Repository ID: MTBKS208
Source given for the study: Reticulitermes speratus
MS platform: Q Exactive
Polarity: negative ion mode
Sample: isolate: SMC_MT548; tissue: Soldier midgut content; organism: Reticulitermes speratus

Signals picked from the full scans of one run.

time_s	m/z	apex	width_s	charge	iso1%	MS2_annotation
1985	802.558	6.1e5	17	1	47
1985	885.547	5.8e5	8	1	46
1985	870.545	8.2e4	19	1	49
1985	953.534	4.8e4	10	-	-
1985	969.508	3.7e4	8	-	-
1989	746.577	9.5e4	10	1	50
1991	790.558	1.0e5	18	1	41
1993	861.548	5.9e5	10	1	52
1993	929.535	4.8e4	12	1	58
1993	945.509	4.8e4	8	-	-
1993	740.521	4.7e4	10	1	40
1993	717.514	3.8e4	10	1	35
1993	685.527	3.6e4	27	1	38
1995	852.574	1.8e5	14	1	44
1999	786.527	1.7e5	54	-	-	PS 36:2, C42H78NO10P [M-H]-
2003	366.904	4.8e4	35	-	-
2005	770.532	5.3e4	11	1	36
2005	880.542	4.2e4	12	-	-
2008	828.574	2.4e6	13	1	49
2008	896.561	3.0e5	11	1	58
2008	912.534	2.4e5	13	1	56
2008	980.522	9.1e4	8	1	51
2008	818.545	8.7e4	13	1	57
2008	787.530	7.2e4	60	-	-
2008	958.531	5.1e4	11	1	46
2008	964.548	5.0e4	11	1	58
2008	645.532	4.2e4	19	1	39
2008	845.564	4.0e4	15	-	-
2008	676.491	3.9e4	17	1	46
2009	657.532	9.7e4	41	1	55
2009	738.506	8.6e4	11	1	47
2009	309.855	3.9e4	17	-	-
2014	590.490	5.7e4	18	1	39
2020	798.467	6.1e4	12	1	36
2022	714.506	6.3e5	14	1	45
2022	702.506	1.3e5	18	1	42
2022	782.493	6.9e4	14	1	50
2024	598.504	5.0e4	19	1	41
2026	773.580	1.4e5	27	1	50
2026	618.485	1.2e5	14	1	44
2026	436.814	5.6e4	56	-	-
2028	764.522	5.0e5	12	1	48	PE 38:5, C43H76NO8P [M-H]-
2028	832.509	5.6e4	12	-	-
2028	848.483	4.0e4	12	1	46
2036	816.574	1.2e5	27	1	51
2039	840.447	5.1e4	9	-	-
2041	740.521	5.3e6	13	1	47
2041	808.508	5.8e5	13	1	53
2041	824.482	4.1e5	13	1	51
2041	892.469	1.2e5	13	1	59
2041	870.478	1.2e5	11	1	43
2041	876.495	8.5e4	13	1	64
2041	838.495	6.8e4	13	1	52
2041	803.517	4.8e4	14	-	-
2041	886.452	4.6e4	9	-	-
2041	931.448	4.1e4	9	-	-
2041	938.463	4.0e4	11	-	-
2041	403.848	3.9e4	332	-	-
2043	669.532	1.7e5	28	1	43
2043	580.493	9.5e4	13	-	-
2043	798.480	5.9e4	13	-	-
2043	908.444	5.3e4	13	1	81
2043	960.456	5.2e4	11	-	-
2043	854.501	3.6e4	14	-	-
2045	687.543	1.1e5	18	1	45
2045	887.562	6.6e4	10	-	-
2049	703.510	3.9e4	14	-	-
2051	348.895	6.1e4	55	-	-
2059	854.589	3.6e4	16	1	59
2065	847.569	1.9e5	10	1	46
2065	778.559	7.9e4	16	1	38
2067	387.875	7.3e4	1225	-	-
2069	728.522	2.5e5	14	1	43
2071	500.783	4.0e4	41	-	-
2073	788.588	4.0e4	10	-	-
2077	775.596	2.1e5	14	1	45
2077	690.506	4.4e4	10	-	-
2082	863.564	2.1e5	12	1	52
2082	940.548	5.1e4	19	1	53
2083	804.574	2.8e6	17	1	49
2083	872.561	3.1e5	17	1	51
2083	888.535	2.4e5	17	1	48
2083	794.545	1.1e5	17	1	59
2083	956.521	7.6e4	19	1	79
2083	856.542	4.6e4	17	1	59
2083	581.371	4.5e4	13	1	43
2083	934.531	4.4e4	23	-	-
2090	729.525	8.0e4	11	-	-
2092	766.537	6.4e4	11	1	40
2092	701.559	3.6e4	27	1	51
2094	716.522	3.1e5	12	-	-
2094	748.527	1.1e5	12	1	55
2094	784.509	3.6e4	11	-	-
2096	396.990	4.7e4	166	-	-
2098	582.508	2.8e5	11	1	41
2098	572.480	4.2e4	11	-	-
2100	830.589	5.2e6	12	1	50	PC 36:2, C44H84NO8P [M+HCOO]-
2100	820.560	1.7e5	15	1	61
2100	847.579	9.1e4	12	1	55
2100	882.557	8.2e4	12	1	50
